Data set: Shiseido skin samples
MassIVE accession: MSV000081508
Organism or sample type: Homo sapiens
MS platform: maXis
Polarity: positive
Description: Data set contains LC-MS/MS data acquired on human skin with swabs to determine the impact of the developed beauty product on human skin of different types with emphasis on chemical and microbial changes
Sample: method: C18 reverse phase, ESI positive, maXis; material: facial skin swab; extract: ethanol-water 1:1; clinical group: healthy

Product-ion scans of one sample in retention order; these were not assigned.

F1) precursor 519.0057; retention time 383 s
103.0734:21 205.0900:29 277.0915:21 319.9436:20 372.3396:20 433.9400:21 498.4884:42 507.4947:100 507.6764:23 507.9911:17 508.0408:21 509.5141:20 516.5112:35 517.3723:32

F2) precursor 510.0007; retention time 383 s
241.2162:36 246.9285:27 256.8893:27 289.1342:27 335.1985:26 403.8434:32 451.4994:44 469.2309:36 492.1529:30 498.4918:54 502.6001:29 507.3988:24 507.4932:100 507.9885:33

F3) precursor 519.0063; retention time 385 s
231.9108:14 339.8931:23 354.3632:19 381.0150:15 386.4667:14 404.4905:17 480.3104:16 480.4832:18 497.8325:15 498.9934:14 507.4986:100 507.9892:14 516.4910:18 517.3853:33

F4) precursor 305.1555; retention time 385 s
111.1069:21 211.2047:28 213.8433:16 217.8891:20 229.2158:12 250.1473:15 274.9992:11 285.2410:25 285.2692:14 286.2446:6 303.1427:13 303.2982:13 305.1580:100

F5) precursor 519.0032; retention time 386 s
107.0923:16 176.0292:17 297.9373:19 327.2233:16 329.9965:19 433.9516:17 453.9574:27 471.1890:16 498.4886:35 498.9831:33 506.8129:18 507.4978:100 516.4963:21 517.3668:25

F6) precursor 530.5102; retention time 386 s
177.1209:20 269.2478:28 283.2937:22 306.8661:20 371.8445:27 404.4985:24 423.3652:22 433.9403:34 460.2386:25 498.4929:42 507.4987:100 519.0007:38 520.5196:22 527.6699:26

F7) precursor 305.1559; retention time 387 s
109.1047:90 211.2003:100 212.2110:72 236.9065:98 252.9213:97 266.8939:68 270.9171:90 282.9152:79 286.1156:79 286.2487:91 286.9232:53 289.2489:97 301.1624:89 303.1750:57

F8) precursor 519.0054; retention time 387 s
89.0604:27 155.1039:25 195.1303:24 239.1534:47 455.2573:24 480.4979:24 491.1349:31 495.2636:26 498.4935:92 498.9227:25 500.0121:24 507.5027:100 508.0278:28 509.5051:24

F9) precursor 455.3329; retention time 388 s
213.0112:5 247.0840:7 253.2205:7 264.9001:7 279.8854:6 293.8719:7 348.8620:5 357.2241:5 384.4043:11 405.8552:5 420.1067:6 426.8295:7 453.2635:7 455.3322:100

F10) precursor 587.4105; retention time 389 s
89.0592:20 103.0766:21 147.1008:18 171.0612:20 205.1378:19 255.2421:20 269.2789:21 307.2714:20 396.8130:23 416.2490:18 417.2522:28 523.4074:22 568.9838:20 587.4102:100

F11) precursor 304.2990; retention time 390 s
85.0981:3 108.0922:3 111.1194:3 123.1164:3 153.1056:3 191.0543:2 211.2048:21 212.2068:5 269.1646:3 285.1955:2 285.2421:19 286.2406:6 293.9094:4 304.2991:100

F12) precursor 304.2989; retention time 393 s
200.8713:1 209.0607:1 212.8979:2 265.2484:2 281.0902:2 284.1620:1 285.2519:3 302.0792:1 304.2990:100

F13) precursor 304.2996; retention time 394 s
172.1371:2 175.0961:1 185.0400:1 239.9565:2 262.9186:2 268.1274:1 269.1855:1 289.2671:1 304.2994:100

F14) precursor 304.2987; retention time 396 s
80.0562:4 233.1415:2 233.8885:4 255.2355:2 282.9481:3 283.1383:3 304.2989:100

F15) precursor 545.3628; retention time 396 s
97.0988:5 134.0935:6 215.1306:17 216.1311:6 259.1391:5 283.2648:24 284.2724:5 323.3864:5 379.2278:4 446.4690:5 481.2526:4 542.4417:47 543.4485:35 545.3663:100

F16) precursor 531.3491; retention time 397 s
124.0857:3 133.0826:4 283.1748:3 301.2728:5 345.3102:3 354.8003:3 419.2298:3 473.3486:8 498.4888:3 504.4573:3 507.4998:5 525.2963:3 526.3232:3 531.3506:100

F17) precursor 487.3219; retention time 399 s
89.0639:8 135.0990:9 231.1178:8 249.9098:9 254.9294:11 277.0943:10 300.1744:8 327.1949:8 377.2034:11 414.2912:10 415.7982:8 430.3127:9 445.2878:11 487.3250:100

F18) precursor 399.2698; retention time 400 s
187.7717:2 283.2423:5 287.1778:5 299.1953:5 329.1508:5 330.0022:6 331.2119:5 339.2575:4 358.2364:6 361.8898:9 397.2139:2 399.2692:100

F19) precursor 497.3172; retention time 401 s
81.0693:12 113.1316:11 135.0977:13 149.1280:14 158.1184:10 177.1149:14 247.9341:10 331.2123:11 348.1818:11 381.0303:11 442.4919:10 476.2443:10 480.4855:11 497.3181:100

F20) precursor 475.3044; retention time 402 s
95.0905:20 117.0941:21 166.0857:20 177.1337:19 195.1101:24 233.0692:26 264.8385:16 321.1196:20 347.8980:21 464.3187:16 472.2926:16 472.8134:24 473.3456:35 475.3022:100

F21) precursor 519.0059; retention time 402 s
166.0910:47 175.0823:49 245.2354:57 283.2597:99 321.9736:44 365.1461:45 387.2363:50 404.4821:52 454.9325:80 498.5036:70 507.4962:95 510.0090:100 516.8278:100 517.3646:54

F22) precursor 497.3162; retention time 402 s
109.0986:15 178.1135:15 247.9858:18 275.2665:12 330.0119:12 350.9928:16 362.8627:12 387.1974:17 393.8262:15 435.8382:14 494.8199:24 495.2898:22 495.3335:15 497.3181:100

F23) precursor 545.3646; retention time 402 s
139.0596:30 221.2266:30 233.0684:30 290.2362:25 299.8985:28 361.8674:26 378.2091:24 387.2982:26 429.8361:28 469.4202:24 491.2669:22 520.5334:28 536.3398:26 545.3645:100

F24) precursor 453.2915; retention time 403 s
89.0621:33 117.0948:43 177.1252:43 181.0406:44 211.0846:42 271.1328:54 288.8679:35 297.2369:35 397.4108:41 437.0440:36 437.2383:41 443.9685:40 450.7791:45 453.2941:100

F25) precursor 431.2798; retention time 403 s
85.0320:27 189.0440:29 311.1935:25 311.2917:36 317.6794:33 366.3586:23 378.2196:22 388.9865:22 428.3721:30 428.8060:23 429.2501:34 429.3230:27 429.3763:48 431.2817:100

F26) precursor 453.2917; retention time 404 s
89.0603:23 131.1050:22 199.1232:31 209.1912:16 210.1178:24 243.2550:22 296.6877:25 311.2536:16 341.9253:20 359.8687:22 375.2150:17 418.8456:24 427.8427:19 453.2888:100

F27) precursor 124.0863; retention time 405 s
124.0378:31 124.0867:100

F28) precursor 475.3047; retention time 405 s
97.1036:31 171.1372:25 210.1144:27 233.0006:27 299.8805:23 351.2480:52 351.9784:29 395.0900:23 407.8335:32 414.2158:23 435.2188:23 437.2390:23 473.3392:53 475.3016:100

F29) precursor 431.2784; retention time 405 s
129.0483:13 133.0842:25 166.0867:21 202.1325:13 218.0095:16 232.1297:22 342.0035:14 375.2080:16 394.1942:14 403.1429:14 428.7709:18 429.2342:21 429.3946:14 431.2733:100

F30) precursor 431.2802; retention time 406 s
286.2401:12 299.2089:20 299.2433:16 329.1905:20 330.1917:20 350.8597:14 351.8410:12 370.1924:16 371.3194:12 398.3229:14 410.8643:16 413.3076:19 429.3147:10 431.2773:100

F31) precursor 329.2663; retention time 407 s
95.0855:34 121.0996:40 129.0451:33 136.0614:25 143.1072:28 150.1414:30 219.2121:100 223.1094:25 237.1895:24 237.2179:76 255.8678:44 269.1944:24 311.2511:28 327.2759:37

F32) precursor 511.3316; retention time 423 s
133.0871:16 237.1360:13 271.9176:11 274.9850:20 283.2595:14 291.8746:11 361.7329:14 395.9879:15 402.9145:11 437.2343:22 498.5034:15 507.4928:21 508.2071:13 511.3331:100

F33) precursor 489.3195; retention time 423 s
177.1114:30 217.0730:23 229.0382:21 235.1553:26 277.0931:41 283.2662:25 333.1815:20 365.2642:21 374.8111:19 404.2540:19 460.3026:17 475.9456:44 486.3108:20 489.3225:100

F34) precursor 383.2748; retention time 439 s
133.0904:8 146.0941:10 174.9896:11 231.0594:9 267.1231:10 295.6871:8 338.1792:7 353.2325:11 355.1704:9 356.1920:7 358.1811:6 362.1914:6 364.9859:7 383.2769:100

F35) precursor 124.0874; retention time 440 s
84.0452:16 124.0871:100

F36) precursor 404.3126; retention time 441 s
84.0534:7 135.1113:7 171.1367:8 197.1399:11 237.1153:8 265.2575:9 270.8388:9 311.3080:10 368.9901:12 387.3087:4 404.3160:100

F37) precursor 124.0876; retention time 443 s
120.7902:6 124.0883:100

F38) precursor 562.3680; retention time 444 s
112.1400:8 261.1296:6 298.1699:6 311.2940:15 352.2569:5 393.1735:5 489.3224:6 549.9943:5 559.3707:11 559.4154:70 559.8911:6 560.3496:5 560.4161:45 562.3676:100

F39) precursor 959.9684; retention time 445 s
374.9033:39 393.8410:35 462.7431:30 545.2573:53 633.3853:32 643.5210:48 757.6819:32 789.6596:28 905.2241:30 956.2668:29 956.6473:30 957.9897:40 958.0928:33 959.9649:100

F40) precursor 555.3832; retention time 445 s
101.0617:11 134.0923:6 178.1263:6 192.1017:5 223.1525:6 226.9470:6 300.1623:6 309.8410:8 311.2900:11 333.3030:6 487.1355:5 525.2490:6 553.3367:13 555.3862:100

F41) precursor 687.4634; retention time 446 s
205.1501:13 233.0732:10 311.2932:17 334.8955:11 377.8368:11 404.4795:10 429.8130:14 534.2224:10 550.3448:13 614.8482:13 669.5136:14 670.3808:11 685.3536:11 687.4602:100

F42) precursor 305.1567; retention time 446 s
185.8904:9 199.8687:7 238.9060:6 248.0413:6 288.8951:7 305.1575:100

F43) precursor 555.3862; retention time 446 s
133.0877:16 177.1041:8 284.2632:7 309.2815:8 311.2897:20 327.2115:10 366.2698:10 368.9340:8 472.9929:9 507.4466:9 516.1091:8 540.3741:8 546.8320:10 555.3884:100

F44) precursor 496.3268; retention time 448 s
95.0846:19 97.1002:17 258.2451:13 277.0947:11 290.1561:10 307.1046:14 312.1323:16 329.3026:23 377.2251:18 398.1822:14 480.8667:17 481.1971:20 481.4664:12 496.3328:100

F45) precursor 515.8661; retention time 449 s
83.0869:52 89.0605:100 133.0839:96 239.1415:51 434.9402:36 438.2405:42 481.2811:66 485.3401:36 490.3113:57 495.2714:63 495.3856:36 503.2811:56 507.3305:59 514.2678:54

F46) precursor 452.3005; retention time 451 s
181.1215:62 210.9733:61 217.1112:59 239.1628:100 261.1244:48 286.2097:89 359.0013:61 363.2470:93 420.2209:76 423.3273:51 429.2753:81 432.9112:58 439.8784:42 443.2772:44

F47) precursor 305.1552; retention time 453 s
270.0471:5 271.2427:5 279.8972:4 305.1557:100

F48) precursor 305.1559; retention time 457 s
87.0429:2 151.1599:6 174.0844:9 227.1586:1 247.8855:4 263.0590:4 281.8942:4 295.2005:4 303.1886:4 305.1598:100

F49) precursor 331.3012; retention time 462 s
78.0043:55 89.0469:74 95.0173:84 113.0781:54 131.0889:55 137.0594:73 269.9141:71 290.0546:39 304.0441:51 311.8771:57 312.9891:55 327.8963:70 329.2081:57 329.2380:100

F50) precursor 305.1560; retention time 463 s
122.0598:9 182.9821:6 202.8544:2 216.1004:5 241.9119:6 281.9202:7 305.1587:100

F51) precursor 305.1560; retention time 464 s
95.0889:4 144.0660:11 193.1261:6 263.8890:7 305.1573:100

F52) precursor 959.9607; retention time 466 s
236.0650:20 239.1428:16 418.0086:24 556.7779:16 682.6919:20 775.5323:16 819.5400:15 820.6466:23 869.4556:18 880.6378:17 898.6013:15 923.9577:17 958.0038:56 959.9612:100

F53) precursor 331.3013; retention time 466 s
113.0279:44 162.9093:19 164.1146:29 201.1584:9 240.2446:30 269.8749:14 295.8645:20 308.8973:28 312.3048:13 312.8757:22 313.2928:9 314.2852:10 329.2839:14 331.3027:100

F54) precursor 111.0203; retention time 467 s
110.0736:29 111.0626:100 111.0910:34 111.3449:5

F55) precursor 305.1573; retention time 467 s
162.9070:6 235.1662:7 246.0871:9 262.8287:3 303.1403:8 305.1552:100

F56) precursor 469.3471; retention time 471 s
170.0363:2 247.0078:3 284.8253:3 311.2980:2 339.2883:2 348.3281:4 407.1654:3 449.3899:1 452.7507:4 463.8351:2 467.1049:2 467.3465:2 469.3508:100

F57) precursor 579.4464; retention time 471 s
145.0838:5 195.1250:4 297.2809:7 311.2926:100 312.2959:37 313.2975:6 385.3328:4 427.2058:4 468.3596:4 473.3886:10 483.1821:5 500.7667:5 577.3737:6 579.4469:14

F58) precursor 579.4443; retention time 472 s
133.0848:4 145.0941:4 177.1034:2 295.1671:3 309.2831:4 311.2930:100 311.3577:2 312.2964:23 348.2273:2 429.3570:7 464.9547:2 473.3730:5 475.4144:3 579.4414:33

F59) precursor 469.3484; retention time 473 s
271.1279:11 350.3357:5 399.2587:6 466.1066:4 469.3543:100

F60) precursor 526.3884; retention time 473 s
119.0844:34 133.0926:73 239.1723:33 252.8656:40 255.2166:44 256.9463:34 263.1822:28 312.2943:36 316.8230:38 320.0595:41 373.1363:38 390.2634:32 491.3726:25 526.3878:100

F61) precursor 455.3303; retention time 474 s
211.9355:16 212.9169:10 284.9145:13 302.8212:11 305.8936:4 311.1830:13 328.8662:16 361.1864:11 377.2137:13 413.3884:11 421.3163:13 423.8117:10 437.7858:12 455.3347:100

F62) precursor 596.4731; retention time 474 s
145.0873:16 177.1100:21 177.1295:17 219.2012:13 311.2936:100 312.2993:40 312.3270:16 398.8227:14 405.7690:23 415.2848:17 528.9627:14 579.4503:90 580.3962:14 593.3204:16

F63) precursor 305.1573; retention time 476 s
162.9064:3 209.0756:4 240.8759:5 263.8909:6 281.9106:4 287.8360:6 305.1565:100

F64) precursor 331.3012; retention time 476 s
101.0723:15 131.0886:20 149.0574:18 187.1481:15 276.8695:10 284.8121:12 287.8811:8 288.8682:28 313.2842:16 315.3112:13 331.3037:100

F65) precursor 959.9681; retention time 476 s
481.3639:90 530.6819:70 570.6223:93 602.4337:80 615.5771:75 660.9407:97 740.8933:70 763.5143:83 788.2346:88 873.1758:100 890.5400:97 915.0613:67 916.5850:74 929.1186:97

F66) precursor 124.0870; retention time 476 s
123.0931:12 123.9632:3 124.0419:3 124.0868:100 124.1131:5

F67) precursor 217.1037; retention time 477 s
80.9452:11 161.1040:9 217.1048:100

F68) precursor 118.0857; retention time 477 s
118.0844:100 118.1106:15

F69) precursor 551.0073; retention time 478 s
107.0871:19 133.9757:20 222.1144:18 234.9127:21 237.1120:19 277.2583:18 311.3056:31 391.9410:33 429.9579:19 434.3040:27 528.0087:35 536.9941:100 538.0060:31 549.3628:20

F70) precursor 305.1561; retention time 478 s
138.9181:4 176.8642:4 206.8952:3 280.8561:1 285.2835:5 305.1572:100

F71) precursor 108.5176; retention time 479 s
98.0156:49 99.5139:100 108.5169:98

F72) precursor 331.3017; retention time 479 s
107.9682:40 115.0568:22 162.9038:19 239.2344:16 252.2643:21 252.8380:14 329.1683:15 331.3027:100

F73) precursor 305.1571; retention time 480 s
121.0233:8 158.9632:12 164.9102:9 260.9789:10 281.8982:7 283.8989:7 303.1600:6 305.1562:100

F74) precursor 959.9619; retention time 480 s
176.0292:54 176.9852:41 284.9885:57 356.3719:37 393.2172:48 451.2327:35 566.3636:39 687.7203:43 705.6249:31 815.5640:35 892.0132:32 896.5363:34 957.9958:44 959.9651:100

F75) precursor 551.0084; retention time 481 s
117.9585:26 132.0679:29 177.1026:29 180.1086:27 184.8889:29 190.8977:27 319.9492:29 384.7695:37 528.0082:31 536.9977:100 537.5152:34 539.4988:53 541.0092:29 548.4923:31

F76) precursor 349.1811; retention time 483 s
132.9846:35 196.8683:28 295.1889:25 295.8981:20 309.2698:35 331.3015:100 340.1812:5 347.1864:29

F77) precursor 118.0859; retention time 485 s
117.0696:19 118.0859:100

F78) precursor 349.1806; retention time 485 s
148.0873:12 165.0921:12 281.8685:8 284.8178:18 314.8012:5 314.8628:2 321.1187:15 331.3040:26 332.3116:8 334.1090:3 335.3642:3 349.1822:100

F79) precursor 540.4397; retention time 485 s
109.1059:26 112.1171:29 133.9702:28 163.1113:65 234.1797:22 254.1017:24 254.1746:28 306.2687:28 346.7937:25 372.9825:27 396.9864:31 522.3171:25 529.4875:24 540.4439:100

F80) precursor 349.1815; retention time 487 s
195.1198:13 296.8417:5 327.7143:3 331.2917:19 349.1850:100

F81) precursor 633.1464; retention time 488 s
117.0932:6 271.1558:5 300.0645:4 311.3089:7 312.7631:4 355.0700:4 373.1067:5 374.0909:6 516.3838:4 579.0579:5 595.8032:4 631.0345:4 631.4739:11 633.1533:100

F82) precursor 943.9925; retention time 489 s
130.0376:7 131.1050:7 184.9291:6 231.1246:8 312.8334:9 355.1044:11 382.3752:9 423.3535:13 498.1288:7 507.2504:8 568.6054:7 776.5278:7 923.6122:9 944.0016:100

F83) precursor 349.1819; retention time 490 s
193.0776:4 289.9985:5 322.9036:10 331.3067:23 332.3058:20 334.2937:8 347.2641:16 349.1823:100

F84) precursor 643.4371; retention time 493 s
190.9124:21 203.1808:26 226.2488:19 274.7856:18 279.1592:21 284.8182:21 287.1660:16 318.0993:17 418.2738:16 487.3989:22 499.3677:18 606.6114:18 641.4613:100 643.4374:100

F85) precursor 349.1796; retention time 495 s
189.0143:28 260.8505:9 295.9526:10 296.2901:28 313.2861:7 331.3029:73 347.1613:22 347.2762:21 349.1839:100

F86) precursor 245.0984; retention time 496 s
124.0865:100 228.8851:17

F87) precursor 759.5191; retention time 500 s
171.1359:2 233.1811:3 284.8113:3 338.2148:2 458.7709:2 531.3145:2 559.3544:2 587.3580:2 601.7133:2 682.6199:2 691.5237:3 716.8268:3 756.5369:2 759.5233:100

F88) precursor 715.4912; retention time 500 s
231.2005:5 299.2620:5 324.1549:5 339.3181:3 367.3585:4 391.3325:4 392.0734:5 487.2900:4 515.3174:4 543.3483:3 572.5969:3 666.9201:3 713.4399:5 715.4974:100

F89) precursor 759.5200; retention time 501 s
247.1797:8 251.1622:7 255.2314:8 257.1510:9 260.1110:6 303.9432:6 345.1843:6 430.2528:6 445.2610:7 453.0375:5 615.6994:5 616.4135:5 757.9696:7 759.5181:100

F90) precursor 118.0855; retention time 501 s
118.0870:100 118.1888:5 118.2790:9 118.3986:12

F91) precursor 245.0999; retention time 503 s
149.0502:100 189.1045:93 190.1540:95 205.1257:76
